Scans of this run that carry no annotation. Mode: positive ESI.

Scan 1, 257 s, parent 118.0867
118.087 [100]
117.071 [14]

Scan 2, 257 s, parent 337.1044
337.109 [100]
277.174 [61]
335.215 [42]
255.136 [33]
83.061 [25]
218.136 [25]
196.097 [24]
215.130 [21]
262.103 [18]
322.233 [18]
283.169 [14]
241.153 [13]
267.109 [13]
274.105 [12]

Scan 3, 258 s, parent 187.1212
187.123 [100]
168.101 [18]
95.082 [16]
127.091 [14]
163.116 [12]
129.079 [10]
141.091 [5]
114.026 [5]

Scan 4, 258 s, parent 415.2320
415.227 [100]
413.266 [57]
125.098 [39]
193.155 [36]
381.260 [34]
413.167 [34]
233.196 [33]
111.019 [33]
245.083 [31]
292.220 [30]
402.973 [29]
217.093 [29]
298.266 [28]
273.185 [26]

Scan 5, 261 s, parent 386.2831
386.281 [100]
182.090 [12]
183.092 [4]
131.065 [3]
204.148 [3]
250.156 [3]
340.273 [3]
166.059 [3]
311.249 [3]
136.087 [3]
225.050 [3]
186.186 [3]
81.069 [3]
266.179 [3]

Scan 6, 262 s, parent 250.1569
250.156 [100]
191.183 [28]
232.001 [27]
233.156 [25]
133.077 [22]
204.142 [15]
183.096 [15]
197.133 [9]

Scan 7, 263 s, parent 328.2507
328.254 [100]
271.234 [42]
277.217 [21]
97.103 [20]
83.089 [19]
165.126 [19]
119.091 [18]
311.227 [18]
272.225 [17]
268.219 [17]
250.996 [17]
292.208 [17]
225.228 [16]
139.151 [16]

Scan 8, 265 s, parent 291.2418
291.245 [100]
231.206 [13]
167.071 [10]
175.160 [10]
255.153 [9]
161.096 [9]
137.130 [8]
195.074 [8]
249.978 [8]
98.090 [8]
251.086 [8]
129.065 [7]
257.195 [7]
235.151 [7]

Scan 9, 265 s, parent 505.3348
505.339 [100]
502.395 [7]
503.306 [6]
171.127 [5]
174.029 [5]
237.018 [4]
503.263 [4]
111.059 [4]
445.977 [4]
189.095 [4]
485.270 [4]
473.303 [4]
366.227 [3]
314.205 [3]

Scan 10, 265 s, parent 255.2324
237.224 [100]
255.235 [68]
219.208 [50]
185.153 [37]
167.149 [33]
157.128 [32]
236.214 [29]
238.149 [28]
143.106 [28]
164.149 [26]
236.121 [26]
193.194 [25]
229.136 [24]
171.130 [23]

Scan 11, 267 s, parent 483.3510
483.346 [100]
117.089 [59]
175.135 [45]
156.072 [27]
346.220 [21]
247.136 [20]
406.198 [20]
187.124 [19]
191.126 [19]
241.203 [19]
133.090 [18]
441.152 [18]
233.176 [17]
277.237 [17]

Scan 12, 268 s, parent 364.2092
364.213 [100]
284.165 [11]
245.116 [10]
265.077 [10]
273.187 [10]
347.214 [10]
280.208 [9]
153.088 [9]
189.021 [8]
347.136 [7]
280.153 [6]
291.109 [6]
305.179 [6]
327.239 [6]

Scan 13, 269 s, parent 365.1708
365.167 [100]
181.091 [16]
363.212 [16]
271.131 [16]
219.170 [15]
111.078 [14]
291.197 [14]
247.068 [13]
291.177 [12]
347.309 [11]
226.138 [11]
289.168 [10]
182.950 [10]
277.162 [10]

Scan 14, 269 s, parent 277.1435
233.135 [100]
259.177 [99]
201.050 [71]
167.110 [55]
135.114 [49]
151.055 [45]
259.091 [42]
261.248 [42]
95.089 [41]
258.235 [38]
218.117 [35]
229.997 [32]
259.218 [31]
164.152 [29]

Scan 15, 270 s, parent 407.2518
407.254 [100]
405.232 [29]
139.054 [29]
270.215 [19]
205.198 [17]
251.122 [12]
389.241 [11]
294.227 [11]
166.059 [10]
391.239 [10]
160.092 [10]
229.145 [10]
187.078 [9]
211.148 [9]

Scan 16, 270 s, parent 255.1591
195.140 [100]
255.162 [81]
237.217 [31]
175.148 [23]
115.078 [18]
99.082 [14]
125.131 [13]
193.155 [13]
219.208 [13]
97.099 [13]
163.141 [13]
167.145 [12]
169.086 [11]
156.082 [10]

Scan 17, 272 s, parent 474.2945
474.296 [100]
430.312 [9]
219.147 [7]
428.297 [7]
472.320 [6]
231.117 [5]
168.079 [5]
172.146 [5]
197.133 [5]
384.316 [5]
472.375 [5]
163.108 [5]
110.073 [4]
213.111 [4]

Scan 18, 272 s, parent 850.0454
807.997 [100]
850.042 [55]
809.003 [31]
675.989 [14]
411.939 [9]
452.311 [9]
809.983 [8]
543.962 [8]
250.160 [8]
695.964 [8]
203.074 [7]
301.155 [7]
676.994 [7]
655.985 [7]

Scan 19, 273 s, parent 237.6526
83.089 [100]
219.130 [64]
125.141 [63]
220.210 [59]

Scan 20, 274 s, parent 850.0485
808.003 [100]
850.053 [28]
809.007 [16]
676.002 [11]
810.020 [9]
431.950 [5]
339.945 [5]
478.161 [4]
177.114 [4]
635.960 [4]
691.241 [4]
319.947 [4]
635.989 [4]
211.108 [4]

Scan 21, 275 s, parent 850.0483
808.000 [100]
850.036 [24]
809.008 [15]
675.975 [12]
431.945 [9]
543.968 [7]
302.280 [7]
515.114 [6]
302.270 [5]
319.932 [5]
563.967 [5]
552.094 [5]
523.304 [5]
249.091 [5]

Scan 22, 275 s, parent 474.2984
474.292 [100]
337.242 [28]
369.172 [26]
230.108 [25]
156.078 [25]
334.250 [24]
155.105 [22]
144.072 [22]
437.304 [21]
249.157 [20]
259.093 [20]
428.290 [20]
325.103 [19]
319.242 [19]

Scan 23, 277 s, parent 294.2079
165.078 [100]
277.210 [75]
294.212 [50]
164.073 [27]
87.046 [18]
115.037 [16]
175.141 [16]
166.084 [15]
227.070 [13]
197.154 [13]
211.076 [13]
95.090 [11]
163.144 [10]
99.989 [10]

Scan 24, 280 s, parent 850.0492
808.002 [100]
850.046 [43]
808.994 [27]
543.961 [9]
655.990 [9]
675.975 [8]
319.930 [7]
223.951 [7]
431.958 [6]
245.943 [6]
383.214 [6]
402.221 [6]
847.430 [6]
455.250 [5]

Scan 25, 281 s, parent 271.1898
271.193 [100]
137.131 [40]
155.141 [22]
240.232 [19]
117.059 [18]
254.227 [15]
244.090 [13]
114.090 [11]
255.215 [11]
252.126 [10]
178.168 [10]
254.207 [9]
153.123 [9]
223.106 [9]

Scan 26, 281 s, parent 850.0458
807.998 [100]
850.038 [26]
809.008 [18]
236.962 [11]
675.977 [10]
227.926 [6]
161.035 [6]
201.169 [6]
340.918 [6]
175.079 [6]
226.999 [6]
471.771 [5]
299.929 [5]
173.993 [5]

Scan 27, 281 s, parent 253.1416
211.135 [100]
138.128 [98]
179.139 [86]
237.222 [80]
115.041 [40]

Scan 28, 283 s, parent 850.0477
808.005 [100]
850.050 [49]
809.007 [24]
675.979 [12]
245.940 [10]
451.956 [10]
236.965 [10]
563.973 [9]
655.968 [8]
299.927 [7]
319.944 [6]
543.969 [6]
564.982 [6]
635.960 [6]

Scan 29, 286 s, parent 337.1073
337.105 [100]
335.224 [21]
332.215 [13]
260.142 [11]
250.104 [11]
335.169 [11]
319.277 [10]
159.085 [9]
223.127 [8]
177.087 [8]
273.087 [8]
196.091 [7]
229.200 [7]
167.036 [6]

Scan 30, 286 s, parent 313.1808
270.234 [100]
311.208 [93]
291.077 [77]
203.110 [73]
109.103 [65]
281.247 [65]
296.190 [65]
162.108 [61]
169.085 [61]
268.236 [57]
271.158 [56]
265.179 [49]
252.230 [45]
211.200 [43]

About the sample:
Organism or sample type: Homo sapiens
Acquired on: maXis
Preparation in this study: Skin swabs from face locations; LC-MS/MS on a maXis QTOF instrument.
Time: day 14, 4 hours after use
Treatment: Colgate facial cleanser
Material: facial skin swab
Data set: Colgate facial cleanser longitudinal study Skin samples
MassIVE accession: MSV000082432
